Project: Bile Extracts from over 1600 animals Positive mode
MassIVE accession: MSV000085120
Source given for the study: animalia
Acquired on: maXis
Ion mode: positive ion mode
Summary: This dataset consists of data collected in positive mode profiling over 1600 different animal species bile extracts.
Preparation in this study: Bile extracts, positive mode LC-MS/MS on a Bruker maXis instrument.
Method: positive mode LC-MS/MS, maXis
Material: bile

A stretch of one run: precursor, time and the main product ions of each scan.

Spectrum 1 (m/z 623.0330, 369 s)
productMz=269.9409, I=51 / productMz=287.9479, I=56 / productMz=289.9453, I=87 / productMz=329.9586, I=44 / productMz=331.9539, I=95 / productMz=333.9380, I=57 / productMz=351.9615, I=120 / productMz=353.9344, I=39 / productMz=353.9617, I=38 / productMz=371.9694, I=61 / productMz=391.9668, I=39 / productMz=393.9724, I=224 / productMz=395.9638, I=40 / productMz=413.9693, I=91 / productMz=415.9718, I=185 / productMz=416.9629, I=40 / productMz=455.9857, I=222 / productMz=457.9656, I=37 / productMz=457.9940, I=49 / productMz=475.9927, I=241 / productMz=477.0072, I=51 / productMz=477.9893, I=372 / productMz=478.9665, I=40 / productMz=540.0068, I=999 / productMz=541.0088, I=115 / productMz=558.0181, I=324 / productMz=559.0254, I=37 / productMz=623.0295, I=933

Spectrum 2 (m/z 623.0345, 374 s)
productMz=204.9750, I=74 / productMz=267.9471, I=49 / productMz=269.9364, I=64 / productMz=287.9501, I=67 / productMz=289.9430, I=71 / productMz=290.9310, I=52 / productMz=329.9616, I=54 / productMz=331.9503, I=152 / productMz=351.9567, I=90 / productMz=354.9353, I=52 / productMz=373.9628, I=49 / productMz=391.9678, I=51 / productMz=393.9745, I=269 / productMz=395.9634, I=56 / productMz=413.9710, I=132 / productMz=415.9655, I=178 / productMz=455.9421, I=57 / productMz=455.9799, I=206 / productMz=457.9832, I=101 / productMz=475.9955, I=209 / productMz=477.9891, I=525 / productMz=478.9871, I=55 / productMz=540.0049, I=999 / productMz=541.0088, I=116 / productMz=558.0147, I=352 / productMz=559.0179, I=53 / productMz=602.0181, I=52 / productMz=623.0336, I=939

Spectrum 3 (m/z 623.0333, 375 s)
productMz=204.9742, I=63 / productMz=248.9716, I=37 / productMz=269.9387, I=50 / productMz=287.9417, I=57 / productMz=289.9454, I=85 / productMz=311.9356, I=50 / productMz=329.9572, I=37 / productMz=331.9533, I=136 / productMz=351.9618, I=136 / productMz=352.9537, I=53 / productMz=353.9576, I=40 / productMz=371.9695, I=55 / productMz=373.9641, I=37 / productMz=393.9696, I=230 / productMz=411.9838, I=53 / productMz=413.9783, I=164 / productMz=415.9759, I=164 / productMz=455.9904, I=251 / productMz=457.9812, I=88 / productMz=475.9928, I=275 / productMz=476.9979, I=38 / productMz=477.9879, I=385 / productMz=478.9974, I=88 / productMz=540.0031, I=999 / productMz=541.0059, I=117 / productMz=558.0128, I=292 / productMz=559.0089, I=61 / productMz=623.0327, I=825

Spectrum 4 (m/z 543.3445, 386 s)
productMz=104.0844, I=27 / productMz=104.1104, I=346 / productMz=105.1094, I=21 / productMz=146.9834, I=148 / productMz=341.2661, I=27 / productMz=341.3055, I=164 / productMz=477.2237, I=22 / productMz=487.2748, I=999 / productMz=488.2862, I=129 / productMz=506.3407, I=23

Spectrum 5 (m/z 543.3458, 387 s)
productMz=102.0626, I=23 / productMz=104.0830, I=26 / productMz=104.1083, I=298 / productMz=113.1350, I=20 / productMz=140.0737, I=34 / productMz=146.9837, I=172 / productMz=173.0223, I=22 / productMz=184.0754, I=88 / productMz=341.3036, I=168 / productMz=354.2500, I=21 / productMz=477.1918, I=29 / productMz=477.2375, I=60 / productMz=478.2321, I=34 / productMz=481.2532, I=24 / productMz=487.2774, I=999 / productMz=488.2780, I=75 / productMz=495.2291, I=32 / productMz=506.2903, I=67 / productMz=506.3260, I=28 / productMz=506.3596, I=49 / productMz=524.3754, I=32 / productMz=534.2500, I=32 / productMz=541.4503, I=22

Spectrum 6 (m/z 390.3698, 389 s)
productMz=98.9935, I=56 / productMz=106.0667, I=39 / productMz=121.0685, I=999 / productMz=122.0708, I=103 / productMz=149.1022, I=41 / productMz=149.1258, I=65 / productMz=177.1196, I=94 / productMz=184.0386, I=39 / productMz=184.0777, I=47 / productMz=186.1364, I=40 / productMz=201.1662, I=66 / productMz=209.1565, I=67 / productMz=216.9841, I=51 / productMz=221.1569, I=50 / productMz=225.0453, I=87 / productMz=244.1145, I=44 / productMz=250.9989, I=47 / productMz=264.2670, I=74 / productMz=270.2862, I=58 / productMz=270.3069, I=154 / productMz=299.0506, I=41 / productMz=322.2238, I=39 / productMz=344.3137, I=44 / productMz=345.3354, I=121 / productMz=376.3474, I=39 / productMz=388.3136, I=51 / productMz=388.3480, I=64 / productMz=390.3725, I=235

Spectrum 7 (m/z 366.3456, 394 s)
productMz=105.0675, I=55 / productMz=107.0924, I=69 / productMz=134.0929, I=82 / productMz=139.0769, I=96 / productMz=164.1345, I=59 / productMz=175.1502, I=66 / productMz=184.0757, I=383 / productMz=187.1150, I=68 / productMz=187.1393, I=67 / productMz=264.2257, I=92 / productMz=264.2711, I=263 / productMz=282.3255, I=88 / productMz=294.3160, I=62 / productMz=296.2840, I=114 / productMz=296.3295, I=795 / productMz=297.3328, I=184 / productMz=298.3427, I=55 / productMz=302.1268, I=58 / productMz=304.2565, I=55 / productMz=307.3130, I=80 / productMz=321.1791, I=58 / productMz=336.3358, I=102 / productMz=338.2968, I=62 / productMz=346.3040, I=62 / productMz=364.3002, I=474 / productMz=364.3340, I=366 / productMz=364.3745, I=80 / productMz=366.3445, I=999

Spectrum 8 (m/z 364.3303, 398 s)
productMz=95.0901, I=10 / productMz=124.0555, I=7 / productMz=126.0674, I=66 / productMz=139.0756, I=122 / productMz=140.0576, I=6 / productMz=140.0829, I=23 / productMz=184.0760, I=25 / productMz=264.2663, I=21 / productMz=284.2957, I=5 / productMz=293.2943, I=5 / productMz=294.1534, I=6 / productMz=294.3125, I=37 / productMz=295.3183, I=13 / productMz=296.3348, I=11 / productMz=322.3094, I=11 / productMz=336.3358, I=30 / productMz=362.3176, I=11 / productMz=362.3691, I=8 / productMz=364.3309, I=999

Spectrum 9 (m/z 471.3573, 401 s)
productMz=130.0687, I=232 / productMz=131.0587, I=39 / productMz=132.0493, I=97 / productMz=132.0907, I=50 / productMz=146.0561, I=42 / productMz=158.0625, I=999 / productMz=159.0653, I=123 / productMz=160.0789, I=71 / productMz=172.0733, I=39 / productMz=175.0862, I=106 / productMz=176.0702, I=105 / productMz=186.0509, I=100 / productMz=204.0640, I=64 / productMz=268.3019, I=72 / productMz=280.2969, I=64 / productMz=292.3031, I=65 / productMz=294.3149, I=151 / productMz=326.3047, I=258 / productMz=327.3019, I=59 / productMz=338.2996, I=93 / productMz=396.3234, I=38 / productMz=425.2654, I=92 / productMz=425.3519, I=563 / productMz=426.3166, I=59 / productMz=426.3535, I=178 / productMz=427.3419, I=69 / productMz=428.2057, I=47 / productMz=471.3561, I=581

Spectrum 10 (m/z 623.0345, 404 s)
productMz=125.9961, I=59 / productMz=212.9220, I=69 / productMz=267.9405, I=61 / productMz=269.9370, I=55 / productMz=289.9366, I=66 / productMz=291.9263, I=63 / productMz=311.9425, I=61 / productMz=329.9545, I=53 / productMz=331.9538, I=151 / productMz=333.9388, I=58 / productMz=351.9605, I=181 / productMz=352.9397, I=71 / productMz=353.9470, I=66 / productMz=393.9706, I=251 / productMz=411.9802, I=53 / productMz=413.9751, I=160 / productMz=415.9664, I=237 / productMz=455.9868, I=237 / productMz=457.9827, I=89 / productMz=475.9914, I=234 / productMz=477.9899, I=540 / productMz=478.9849, I=62 / productMz=540.0036, I=999 / productMz=541.0041, I=112 / productMz=557.9456, I=58 / productMz=558.0146, I=422 / productMz=559.0320, I=60 / productMz=623.0323, I=876

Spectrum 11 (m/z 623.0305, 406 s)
productMz=125.9904, I=58 / productMz=248.9791, I=57 / productMz=287.9485, I=71 / productMz=289.9412, I=91 / productMz=291.9403, I=75 / productMz=309.9478, I=62 / productMz=329.9611, I=48 / productMz=331.9516, I=132 / productMz=349.9637, I=53 / productMz=351.9566, I=100 / productMz=352.9444, I=59 / productMz=353.9547, I=54 / productMz=373.9643, I=110 / productMz=393.9681, I=349 / productMz=395.9684, I=104 / productMz=411.9830, I=56 / productMz=413.9753, I=129 / productMz=415.9710, I=127 / productMz=455.9893, I=157 / productMz=457.9806, I=88 / productMz=475.9972, I=209 / productMz=477.9892, I=417 / productMz=478.9759, I=54 / productMz=540.0064, I=999 / productMz=541.0078, I=175 / productMz=558.0171, I=322 / productMz=559.0234, I=55 / productMz=623.0325, I=716

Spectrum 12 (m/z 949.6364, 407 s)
productMz=184.0687, I=122 / productMz=186.0658, I=67 / productMz=204.0872, I=81 / productMz=253.1955, I=150 / productMz=255.2155, I=98 / productMz=271.2027, I=93 / productMz=273.2321, I=68 / productMz=365.2686, I=67 / productMz=379.3040, I=75 / productMz=381.3185, I=755 / productMz=382.3189, I=192 / productMz=383.3150, I=74 / productMz=397.3138, I=124 / productMz=399.3215, I=999 / productMz=400.2171, I=75 / productMz=400.3263, I=208 / productMz=401.3414, I=82 / productMz=415.3147, I=87 / productMz=479.2778, I=243 / productMz=779.6424, I=192 / productMz=780.6431, I=105 / productMz=797.5742, I=71 / productMz=797.6255, I=158 / productMz=798.6573, I=71 / productMz=815.6671, I=74 / productMz=833.6304, I=87 / productMz=873.6740, I=73 / productMz=895.6139, I=84

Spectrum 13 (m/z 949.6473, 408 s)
productMz=253.1904, I=151 / productMz=271.2017, I=208 / productMz=274.0963, I=106 / productMz=361.2865, I=96 / productMz=363.2974, I=151 / productMz=379.2847, I=128 / productMz=380.3030, I=93 / productMz=381.2329, I=124 / productMz=381.3134, I=991 / productMz=382.3115, I=277 / productMz=383.3108, I=125 / productMz=397.3098, I=147 / productMz=399.2704, I=153 / productMz=399.3235, I=999 / productMz=400.2768, I=113 / productMz=400.3271, I=321 / productMz=415.3233, I=93 / productMz=417.3132, I=91 / productMz=479.2825, I=126 / productMz=480.2772, I=102 / productMz=497.2878, I=96 / productMz=779.6431, I=111 / productMz=797.6257, I=119 / productMz=815.6565, I=101 / productMz=833.6839, I=102 / productMz=834.6594, I=92 / productMz=855.6736, I=117 / productMz=895.6021, I=100

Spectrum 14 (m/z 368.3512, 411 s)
productMz=124.9999, I=25 / productMz=184.0554, I=29 / productMz=184.0776, I=78 / productMz=264.2733, I=75 / productMz=322.2587, I=31 / productMz=322.3445, I=999 / productMz=323.3506, I=234 / productMz=324.3540, I=24 / productMz=368.3512, I=781

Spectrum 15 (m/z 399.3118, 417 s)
productMz=109.0974, I=39 / productMz=125.0015, I=58 / productMz=149.9792, I=37 / productMz=161.1368, I=50 / productMz=184.0753, I=346 / productMz=185.0706, I=65 / productMz=213.9856, I=35 / productMz=215.1745, I=41 / productMz=227.0970, I=42 / productMz=250.2549, I=123 / productMz=251.2626, I=39 / productMz=264.1051, I=40 / productMz=264.2673, I=137 / productMz=265.2461, I=50 / productMz=265.2762, I=58 / productMz=271.1902, I=41 / productMz=275.2081, I=38 / productMz=317.2400, I=37 / productMz=331.2058, I=41 / productMz=336.2011, I=39 / productMz=341.1874, I=37 / productMz=352.3934, I=42 / productMz=355.2008, I=39 / productMz=357.2382, I=76 / productMz=399.3075, I=999

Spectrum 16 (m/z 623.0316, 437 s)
productMz=243.9268, I=48 / productMz=247.9298, I=55 / productMz=267.9505, I=61 / productMz=274.9300, I=55 / productMz=289.9377, I=84 / productMz=290.9156, I=51 / productMz=292.9183, I=52 / productMz=308.9290, I=54 / productMz=311.9493, I=57 / productMz=329.9601, I=52 / productMz=331.9523, I=123 / productMz=351.9616, I=52 / productMz=353.9545, I=45 / productMz=391.9752, I=67 / productMz=393.9694, I=266 / productMz=411.9687, I=47 / productMz=413.9749, I=186 / productMz=414.9593, I=73 / productMz=415.9743, I=169 / productMz=455.9821, I=283 / productMz=456.9975, I=52 / productMz=475.9910, I=297 / productMz=477.9901, I=348 / productMz=540.0056, I=999 / productMz=540.9933, I=139 / productMz=558.0120, I=293 / productMz=602.0316, I=75 / productMz=623.0324, I=972

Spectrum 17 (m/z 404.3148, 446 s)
productMz=96.0836, I=49 / productMz=103.0524, I=56 / productMz=107.0879, I=68 / productMz=120.0481, I=62 / productMz=120.0844, I=999 / productMz=121.0649, I=59 / productMz=121.0848, I=71 / productMz=125.0024, I=71 / productMz=149.0699, I=49 / productMz=160.0903, I=42 / productMz=166.0869, I=303 / productMz=184.0739, I=668 / productMz=186.0824, I=60 / productMz=199.1460, I=41 / productMz=264.2698, I=351 / productMz=265.2602, I=72 / productMz=313.1991, I=53 / productMz=331.2104, I=85 / productMz=333.2427, I=43 / productMz=384.0995, I=50

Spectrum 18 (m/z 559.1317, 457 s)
productMz=127.1093, I=60 / productMz=179.1028, I=52 / productMz=194.0243, I=48 / productMz=226.0520, I=136 / productMz=227.0411, I=76 / productMz=264.2646, I=48 / productMz=301.0489, I=90 / productMz=302.0587, I=72 / productMz=356.0680, I=64 / productMz=357.0636, I=56 / productMz=358.0563, I=78 / productMz=502.3921, I=45 / productMz=557.4238, I=85 / productMz=557.5048, I=72 / productMz=559.1320, I=999

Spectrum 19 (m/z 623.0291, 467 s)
productMz=125.9924, I=60 / productMz=204.9742, I=74 / productMz=243.9485, I=54 / productMz=245.9340, I=55 / productMz=267.9369, I=61 / productMz=289.9414, I=82 / productMz=290.0074, I=69 / productMz=331.9539, I=100 / productMz=333.9474, I=57 / productMz=351.9585, I=98 / productMz=353.9479, I=58 / productMz=373.9574, I=75 / productMz=393.9323, I=71 / productMz=393.9721, I=408 / productMz=413.9775, I=196 / productMz=415.9657, I=125 / productMz=416.9562, I=63 / productMz=455.9874, I=297 / productMz=457.9746, I=77 / productMz=475.9954, I=238 / productMz=477.9858, I=366 / productMz=494.0085, I=68 / productMz=539.9437, I=181 / productMz=540.0072, I=999 / productMz=541.0115, I=102 / productMz=558.0187, I=364 / productMz=558.9972, I=55 / productMz=623.0278, I=736

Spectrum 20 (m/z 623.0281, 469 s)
productMz=125.9952, I=71 / productMz=204.9798, I=82 / productMz=287.9451, I=76 / productMz=289.9403, I=96 / productMz=290.9272, I=61 / productMz=311.9498, I=127 / productMz=331.9500, I=198 / productMz=333.9403, I=63 / productMz=336.9528, I=67 / productMz=351.9408, I=75 / productMz=351.9642, I=112 / productMz=352.9467, I=66 / productMz=391.9700, I=62 / productMz=393.9710, I=302 / productMz=395.9593, I=93 / productMz=413.9777, I=183 / productMz=415.9723, I=151 / productMz=455.9778, I=192 / productMz=457.9746, I=67 / productMz=475.9933, I=365 / productMz=477.9901, I=385 / productMz=478.9839, I=91 / productMz=539.8911, I=63 / productMz=540.0052, I=871 / productMz=541.0097, I=69 / productMz=558.0160, I=327 / productMz=559.0069, I=76 / productMz=623.0271, I=999

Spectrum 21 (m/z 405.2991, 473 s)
productMz=98.9894, I=27 / productMz=125.0038, I=100 / productMz=184.0754, I=999 / productMz=185.0784, I=71 / productMz=264.2686, I=463 / productMz=265.2710, I=83

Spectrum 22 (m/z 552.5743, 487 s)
productMz=107.0789, I=56 / productMz=131.0914, I=56 / productMz=226.2569, I=243 / productMz=252.2692, I=93 / productMz=264.2663, I=166 / productMz=268.2933, I=88 / productMz=269.3015, I=102 / productMz=294.2786, I=70 / productMz=295.2733, I=68 / productMz=305.2219, I=65 / productMz=409.2242, I=61 / productMz=460.4881, I=235 / productMz=490.4871, I=75 / productMz=491.4899, I=99 / productMz=504.5382, I=246 / productMz=506.4744, I=198 / productMz=516.5463, I=74 / productMz=518.4914, I=100 / productMz=519.4936, I=66 / productMz=532.5460, I=60 / productMz=534.4456, I=59 / productMz=534.5544, I=999 / productMz=535.5374, I=195 / productMz=536.5016, I=229 / productMz=536.5712, I=94 / productMz=549.5260, I=75 / productMz=550.4045, I=61 / productMz=550.5502, I=79

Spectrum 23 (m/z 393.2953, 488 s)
productMz=114.0690, I=26 / productMz=121.0878, I=28 / productMz=123.1180, I=27 / productMz=125.0058, I=56 / productMz=127.0082, I=24 / productMz=135.1243, I=27 / productMz=149.0244, I=846 / productMz=149.0857, I=33 / productMz=150.0290, I=113 / productMz=167.0357, I=42 / productMz=183.9743, I=31 / productMz=184.0756, I=619 / productMz=185.0795, I=74 / productMz=264.2666, I=359 / productMz=281.1742, I=132 / productMz=282.1669, I=32 / productMz=332.3295, I=25 / productMz=346.3145, I=96 / productMz=347.3043, I=42 / productMz=393.2963, I=999

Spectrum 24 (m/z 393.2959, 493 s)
productMz=114.0644, I=30 / productMz=121.0262, I=25 / productMz=125.0021, I=44 / productMz=148.9812, I=38 / productMz=149.0267, I=999 / productMz=150.0305, I=108 / productMz=167.0380, I=27 / productMz=168.1150, I=23 / productMz=184.0391, I=38 / productMz=184.0736, I=437 / productMz=185.0781, I=49 / productMz=191.1852, I=25 / productMz=194.1823, I=23 / productMz=250.2521, I=38 / productMz=264.2711, I=252 / productMz=265.2664, I=69 / productMz=346.3221, I=37 / productMz=359.3307, I=26 / productMz=393.2969, I=125

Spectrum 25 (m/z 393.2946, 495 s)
productMz=98.1033, I=24 / productMz=122.0321, I=21 / productMz=125.0052, I=24 / productMz=149.0258, I=999 / productMz=150.0295, I=83 / productMz=167.0335, I=34 / productMz=177.1607, I=24 / productMz=184.0734, I=539 / productMz=185.0792, I=46 / productMz=264.2709, I=261 / productMz=265.2445, I=29 / productMz=265.2730, I=153 / productMz=266.2782, I=33 / productMz=393.2972, I=36

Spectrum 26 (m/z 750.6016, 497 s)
productMz=126.0631, I=48 / productMz=144.0712, I=54 / productMz=184.0750, I=999 / productMz=185.0782, I=60 / productMz=186.0845, I=133 / productMz=189.0165, I=73 / productMz=264.2595, I=65 / productMz=271.1923, I=59 / productMz=282.1173, I=51 / productMz=301.1428, I=252 / productMz=310.3148, I=48 / productMz=311.2244, I=66 / productMz=341.2888, I=53 / productMz=360.3185, I=57 / productMz=363.2841, I=52 / productMz=367.3099, I=58 / productMz=393.2971, I=46 / productMz=400.2141, I=51 / productMz=413.1614, I=48 / productMz=413.2660, I=909 / productMz=414.2251, I=134 / productMz=414.2646, I=327 / productMz=415.2732, I=91 / productMz=464.1856, I=48 / productMz=570.5212, I=169 / productMz=731.5458, I=48 / productMz=748.4947, I=75 / productMz=748.5351, I=73

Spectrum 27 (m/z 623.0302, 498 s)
productMz=245.9366, I=170 / productMz=269.9383, I=82 / productMz=287.9433, I=114 / productMz=289.9404, I=158 / productMz=291.9299, I=91 / productMz=292.9272, I=178 / productMz=311.9485, I=116 / productMz=329.9437, I=104 / productMz=329.9602, I=145 / productMz=331.9495, I=208 / productMz=340.3605, I=75 / productMz=351.9626, I=186 / productMz=393.9728, I=360 / productMz=394.9724, I=119 / productMz=413.9781, I=181 / productMz=415.9360, I=99 / productMz=415.9774, I=182 / productMz=455.9840, I=330 / productMz=475.9887, I=419 / productMz=477.9896, I=546 / productMz=500.5310, I=109 / productMz=540.0038, I=999 / productMz=540.9839, I=101 / productMz=557.9544, I=78 / productMz=558.0176, I=408 / productMz=559.0263, I=107 / productMz=620.5728, I=463 / productMz=623.0345, I=913

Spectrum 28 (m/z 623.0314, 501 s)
productMz=245.9372, I=56 / productMz=287.9495, I=78 / productMz=289.9404, I=73 / productMz=289.9667, I=49 / productMz=290.9244, I=49 / productMz=309.9573, I=59 / productMz=311.9458, I=64 / productMz=329.9636, I=65 / productMz=331.9573, I=166 / productMz=333.9477, I=73 / productMz=351.9553, I=119 / productMz=353.9611, I=86 / productMz=354.9316, I=58 / productMz=373.9594, I=63 / productMz=393.9652, I=197 / productMz=413.9761, I=121 / productMz=415.9733, I=208 / productMz=455.9883, I=176 / productMz=457.9786, I=126 / productMz=475.9930, I=214 / productMz=477.9900, I=372 / productMz=478.9769, I=52 / productMz=539.8845, I=63 / productMz=540.0031, I=999 / productMz=541.0108, I=168 / productMz=558.0159, I=326 / productMz=620.5807, I=72 / productMz=623.0342, I=732

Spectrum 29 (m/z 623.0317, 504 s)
productMz=269.9408, I=80 / productMz=274.9339, I=68 / productMz=289.9462, I=141 / productMz=290.9285, I=67 / productMz=291.9402, I=71 / productMz=309.9536, I=72 / productMz=311.9431, I=67 / productMz=329.9597, I=109 / productMz=331.9575, I=161 / productMz=333.9513, I=97 / productMz=351.9647, I=134 / productMz=393.9720, I=317 / productMz=395.9671, I=74 / productMz=413.9781, I=146 / productMz=414.9698, I=73 / productMz=415.9739, I=123 / productMz=455.9900, I=317 / productMz=457.9806, I=123 / productMz=475.9380, I=71 / productMz=475.9942, I=296 / productMz=477.9849, I=537 / productMz=479.0008, I=76 / productMz=540.0043, I=999 / productMz=541.0054, I=109 / productMz=558.0168, I=462 / productMz=620.5928, I=68 / productMz=621.4328, I=70 / productMz=623.0311, I=935

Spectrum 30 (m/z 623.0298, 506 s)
productMz=245.9366, I=52 / productMz=269.9374, I=90 / productMz=288.9306, I=70 / productMz=309.9520, I=78 / productMz=311.9406, I=53 / productMz=331.9542, I=154 / productMz=333.9478, I=52 / productMz=349.9739, I=67 / productMz=351.9557, I=76 / productMz=352.9450, I=64 / productMz=354.9333, I=51 / productMz=393.9731, I=174 / productMz=411.9880, I=60 / productMz=413.9760, I=192 / productMz=415.9699, I=174 / productMz=455.9617, I=169 / productMz=455.9804, I=180 / productMz=475.9898, I=300 / productMz=477.9269, I=120 / productMz=477.9907, I=405 / productMz=539.9067, I=73 / productMz=540.0094, I=999 / productMz=541.0110, I=97 / productMz=557.9170, I=54 / productMz=558.0163, I=288 / productMz=559.0142, I=58 / productMz=621.5114, I=54 / productMz=623.0320, I=947
